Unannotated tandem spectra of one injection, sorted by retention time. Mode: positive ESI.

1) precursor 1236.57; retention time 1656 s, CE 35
```
970.14, 100
```

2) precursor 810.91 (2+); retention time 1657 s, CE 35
```
666.13, 23
679.89, 48
680.56, 40
722.62, 26
728.12, 10
736.36, 100
737.03, 85
788.12, 29
789.01, 5
793.54, 10
801.63, 5
994.51, 8
1065.55, 14
1066.50, 6
1164.53, 26
1165.48, 19
1221.50, 13
1222.54, 6
```

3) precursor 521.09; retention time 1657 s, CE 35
```
345.14, 100
```

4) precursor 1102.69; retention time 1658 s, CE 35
```
339.19, 8
485.41, 21
486.29, 16
487.24, 8
607.27, 13
647.35, 27
648.35, 25
665.31, 100
666.29, 82
891.46, 6
892.40, 14
893.30, 8
970.41, 7
971.58, 8
989.38, 6
1043.66, 11
1044.50, 18
1083.65, 12
1084.68, 48
```

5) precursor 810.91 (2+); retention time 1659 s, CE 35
```
666.07, 14
679.87, 33
680.55, 28
722.81, 17
727.82, 5
736.61, 100
737.53, 10
788.13, 19
793.50, 9
801.75, 5
1065.51, 8
1066.60, 4
1164.57, 16
1165.64, 10
1221.63, 7
```

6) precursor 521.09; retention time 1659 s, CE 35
```
345.11, 100
```

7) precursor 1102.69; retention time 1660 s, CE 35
```
339.20, 9
357.20, 4
485.30, 29
486.28, 24
487.27, 8
504.28, 6
514.23, 6
599.35, 4
607.24, 13
608.41, 11
633.52, 5
647.30, 30
648.31, 36
665.30, 100
666.36, 100
731.25, 6
746.12, 5
891.49, 7
892.54, 14
893.48, 5
971.65, 5
989.56, 6
1043.61, 12
1044.56, 19
1074.46, 4
1083.87, 18
1084.71, 47
```

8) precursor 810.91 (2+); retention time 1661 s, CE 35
```
308.21, 4
666.13, 20
680.10, 75
680.94, 7
722.39, 8
723.05, 11
727.78, 4
736.39, 100
737.00, 64
788.21, 25
789.12, 4
792.96, 9
794.13, 5
801.70, 8
994.43, 6
1065.51, 12
1066.50, 7
1164.53, 26
1165.54, 13
1221.64, 11
1222.64, 8
```

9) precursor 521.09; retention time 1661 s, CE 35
```
345.08, 100
```

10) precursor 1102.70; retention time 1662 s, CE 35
```
339.28, 9
485.40, 25
486.36, 14
504.26, 6
607.26, 7
608.42, 9
647.28, 28
648.40, 25
665.29, 100
666.39, 72
835.30, 4
875.36, 6
891.38, 4
892.40, 10
893.37, 9
970.47, 5
971.54, 6
989.54, 5
1043.38, 9
1044.38, 18
1083.55, 13
1084.63, 43
```

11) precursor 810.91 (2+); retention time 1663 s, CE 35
```
665.84, 8
666.60, 7
680.09, 44
722.52, 12
723.23, 6
727.69, 5
736.60, 100
737.48, 8
787.86, 7
788.60, 8
793.27, 6
801.71, 5
994.44, 5
1065.48, 7
1066.57, 4
1164.57, 16
1165.60, 9
1221.56, 8
```

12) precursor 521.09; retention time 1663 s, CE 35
```
345.11, 100
```

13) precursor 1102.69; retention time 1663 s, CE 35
```
339.25, 7
372.49, 6
485.38, 24
486.34, 23
487.34, 5
504.40, 5
505.46, 5
607.43, 12
608.39, 11
637.45, 4
647.36, 36
648.32, 25
664.74, 5
665.40, 100
666.36, 92
860.38, 5
874.35, 6
876.54, 5
891.38, 7
892.52, 7
893.50, 4
971.67, 10
1043.51, 8
1044.48, 24
1083.68, 15
1084.68, 40
```

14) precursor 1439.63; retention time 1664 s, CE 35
```
1421.37, 100
```

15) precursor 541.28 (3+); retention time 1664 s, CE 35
```
491.56, 14
509.90, 14
525.96, 9
680.13, 5
736.78, 100
737.49, 18
```

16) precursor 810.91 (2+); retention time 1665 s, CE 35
```
308.33, 5
666.02, 18
666.93, 4
679.83, 39
680.48, 39
722.63, 23
727.75, 9
736.37, 100
737.04, 80
787.87, 21
788.58, 18
793.17, 10
794.08, 7
801.71, 6
994.43, 6
1065.60, 12
1164.55, 27
1165.56, 14
1221.53, 12
1222.48, 6
```

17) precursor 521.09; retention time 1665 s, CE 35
```
345.14, 100
```

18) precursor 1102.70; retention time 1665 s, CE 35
```
339.03, 7
485.37, 19
486.34, 25
487.33, 9
504.22, 5
514.47, 5
536.04, 5
607.39, 6
608.44, 12
647.32, 27
648.29, 29
665.34, 85
666.43, 100
891.35, 5
892.38, 13
893.46, 9
971.55, 11
989.26, 7
1043.21, 5
1044.36, 28
1083.73, 11
1084.65, 43
```

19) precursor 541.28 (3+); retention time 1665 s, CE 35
```
491.53, 12
498.15, 5
509.95, 13
526.04, 8
680.20, 6
736.43, 32
737.07, 100
```

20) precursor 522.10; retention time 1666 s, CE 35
```
345.14, 40
346.13, 100
```

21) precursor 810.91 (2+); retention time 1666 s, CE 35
```
665.86, 6
666.48, 7
679.88, 33
680.49, 23
722.41, 12
723.05, 7
727.60, 4
736.56, 100
737.48, 9
788.10, 18
789.00, 5
793.25, 7
801.58, 5
994.46, 6
1065.54, 6
1164.55, 17
1165.61, 11
1221.61, 6
1222.64, 4
```

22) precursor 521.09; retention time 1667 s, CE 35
```
345.12, 100
```

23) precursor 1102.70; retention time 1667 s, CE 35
```
339.21, 7
372.35, 4
485.22, 20
486.30, 20
487.34, 6
504.21, 5
536.32, 4
599.19, 5
607.31, 11
608.37, 10
647.29, 30
648.34, 36
665.25, 85
666.26, 100
746.33, 4
834.15, 4
835.34, 4
891.69, 7
892.49, 11
893.52, 8
971.47, 9
989.13, 4
989.75, 4
1043.77, 7
1044.59, 17
1074.47, 8
1083.77, 14
1084.66, 53
```

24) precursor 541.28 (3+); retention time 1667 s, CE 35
```
491.53, 13
509.96, 10
525.81, 7
680.32, 6
736.82, 100
737.47, 8
```

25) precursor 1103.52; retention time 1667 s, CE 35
```
339.22, 5
485.42, 17
486.34, 16
487.30, 6
504.66, 7
607.34, 6
608.44, 8
632.23, 4
647.52, 22
648.38, 18
649.43, 4
665.28, 54
666.29, 100
746.26, 6
834.30, 6
835.35, 5
892.35, 11
893.41, 12
971.58, 8
989.57, 5
1043.71, 4
1044.46, 30
1074.56, 4
1084.55, 42
1085.69, 5
```

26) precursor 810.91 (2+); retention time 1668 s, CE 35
```
666.00, 11
679.89, 30
680.50, 25
722.36, 6
723.00, 7
727.99, 4
736.54, 100
737.44, 11
787.85, 9
788.46, 8
793.25, 8
994.39, 5
1065.52, 7
1164.53, 15
1165.52, 8
1221.58, 7
```

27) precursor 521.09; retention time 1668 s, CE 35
```
345.07, 100
```

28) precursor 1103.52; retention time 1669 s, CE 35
```
339.24, 4
391.37, 4
485.28, 16
486.37, 16
514.28, 4
607.36, 6
608.44, 8
647.25, 18
648.29, 29
649.22, 4
665.36, 75
666.34, 100
746.41, 5
835.42, 6
892.16, 11
893.57, 6
1044.45, 34
1084.59, 42
1085.65, 8
```

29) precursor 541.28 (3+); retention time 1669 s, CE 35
```
491.51, 15
509.71, 7
525.90, 6
680.32, 4
736.81, 100
737.46, 6
```

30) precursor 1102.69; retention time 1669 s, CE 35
```
339.21, 5
485.29, 25
486.28, 28
487.21, 6
607.27, 10
608.32, 9
633.44, 5
638.46, 4
647.34, 26
648.33, 28
665.30, 99
666.38, 100
746.30, 5
892.45, 15
893.54, 11
971.54, 6
989.58, 7
1043.23, 5
1044.47, 28
1074.71, 4
1084.00, 20
1084.74, 48
```

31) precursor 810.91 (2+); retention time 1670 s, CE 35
```
439.20, 4
538.24, 5
666.15, 23
680.11, 91
680.92, 12
722.59, 23
727.44, 4
728.13, 5
736.35, 100
737.04, 87
788.16, 31
789.11, 8
792.95, 9
793.80, 14
801.61, 8
994.45, 9
1065.45, 16
1066.53, 8
1164.58, 36
1165.61, 17
1221.62, 16
1222.61, 7
```

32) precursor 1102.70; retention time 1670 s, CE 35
```
339.19, 10
485.26, 20
486.35, 20
487.21, 5
504.29, 9
607.36, 10
608.39, 7
647.35, 26
648.40, 31
665.24, 83
666.26, 100
891.44, 7
892.47, 14
893.38, 6
971.46, 13
989.48, 5
1043.61, 9
1044.56, 22
1083.99, 14
1084.69, 37
```

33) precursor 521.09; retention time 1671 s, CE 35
```
345.17, 100
```

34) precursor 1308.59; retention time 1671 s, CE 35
```
514.02, 11
908.63, 29
967.85, 17
968.83, 21
1220.09, 64
1221.32, 100
1237.76, 54
```

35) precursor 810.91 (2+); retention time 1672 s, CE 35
```
666.12, 20
679.90, 51
680.61, 42
722.56, 20
728.14, 10
736.35, 100
737.01, 79
788.14, 30
792.82, 4
793.57, 13
801.77, 6
994.47, 8
1065.47, 12
1066.51, 6
1164.54, 28
1165.56, 19
1221.70, 9
1222.66, 7
```

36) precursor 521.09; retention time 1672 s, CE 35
```
345.15, 100
```

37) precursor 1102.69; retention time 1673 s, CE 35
```
339.15, 7
372.34, 5
485.36, 16
486.31, 18
487.30, 5
504.35, 8
505.20, 4
598.45, 4
607.41, 10
608.48, 7
632.33, 5
637.35, 4
647.32, 32
648.42, 22
665.30, 100
666.38, 74
746.28, 5
834.38, 5
891.40, 5
892.39, 10
893.46, 6
971.66, 6
1043.49, 9
1044.39, 16
1074.62, 5
1083.60, 12
1084.73, 41
```

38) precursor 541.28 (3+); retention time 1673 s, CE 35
```
491.53, 12
498.10, 4
509.98, 8
525.97, 5
680.33, 6
736.81, 100
737.47, 8
```

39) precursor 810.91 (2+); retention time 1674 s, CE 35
```
308.35, 5
666.04, 21
679.90, 41
680.55, 37
722.66, 23
727.76, 6
736.37, 100
737.00, 75
788.10, 34
792.95, 7
793.73, 9
801.66, 6
994.52, 7
1065.44, 10
1066.51, 6
1164.55, 26
1165.54, 16
1221.58, 10
1222.53, 7
```

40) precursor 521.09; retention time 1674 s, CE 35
```
345.07, 100
```

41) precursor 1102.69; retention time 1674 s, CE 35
```
339.28, 7
485.38, 21
486.32, 21
504.31, 6
607.33, 6
608.38, 10
632.36, 4
647.40, 28
648.36, 20
665.30, 100
666.44, 73
891.62, 6
892.49, 10
893.42, 6
971.44, 8
989.67, 5
1043.42, 10
1044.55, 22
1074.59, 5
1083.62, 14
1084.70, 32
```

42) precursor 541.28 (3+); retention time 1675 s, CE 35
```
491.58, 10
509.97, 10
526.03, 8
736.92, 100
```

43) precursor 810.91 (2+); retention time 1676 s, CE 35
```
666.12, 11
680.06, 48
722.67, 12
727.71, 5
736.59, 100
737.43, 11
787.85, 9
788.56, 11
793.12, 7
1065.50, 6
1066.58, 5
1164.53, 18
1165.57, 10
1221.56, 7
```

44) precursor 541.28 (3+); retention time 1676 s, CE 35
```
491.57, 14
498.09, 5
509.96, 12
525.73, 8
680.25, 6
736.83, 100
737.51, 6
```

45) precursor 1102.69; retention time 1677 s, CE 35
```
339.04, 7
485.32, 23
486.26, 20
487.38, 7
504.27, 5
607.39, 14
608.42, 5
632.27, 4
647.32, 34
648.44, 34
665.25, 100
666.33, 84
746.34, 5
834.33, 5
891.39, 8
892.44, 19
971.49, 8
989.39, 5
1043.43, 8
1044.56, 24
1083.48, 15
1084.53, 43
```

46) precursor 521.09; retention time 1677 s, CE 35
```
345.10, 100
359.13, 6
```

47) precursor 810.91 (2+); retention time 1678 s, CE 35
```
308.25, 4
666.08, 23
679.84, 50
680.51, 39
722.45, 18
723.10, 11
727.82, 8
736.36, 100
737.02, 83
788.11, 29
789.02, 6
792.80, 7
793.65, 16
801.75, 9
994.47, 10
1065.39, 14
1066.48, 8
1164.51, 22
1165.55, 16
1221.55, 15
1222.58, 7
```

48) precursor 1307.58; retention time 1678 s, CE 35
```
1145.39, 100
```

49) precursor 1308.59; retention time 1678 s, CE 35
```
1216.61, 100
```

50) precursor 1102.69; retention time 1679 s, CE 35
```
339.12, 5
485.39, 24
486.32, 19
504.20, 6
598.42, 4
607.30, 9
608.34, 7
632.42, 5
647.36, 34
648.33, 17
665.36, 100
666.40, 57
891.37, 6
892.38, 17
971.35, 6
1043.47, 16
1044.48, 14
1073.65, 5
1083.58, 22
1084.62, 35
```

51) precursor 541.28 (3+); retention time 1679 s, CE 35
```
491.68, 12
498.07, 4
509.87, 8
525.86, 5
736.96, 100
```

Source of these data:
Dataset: Comparison of leaf metabolites among spinach varieties 2
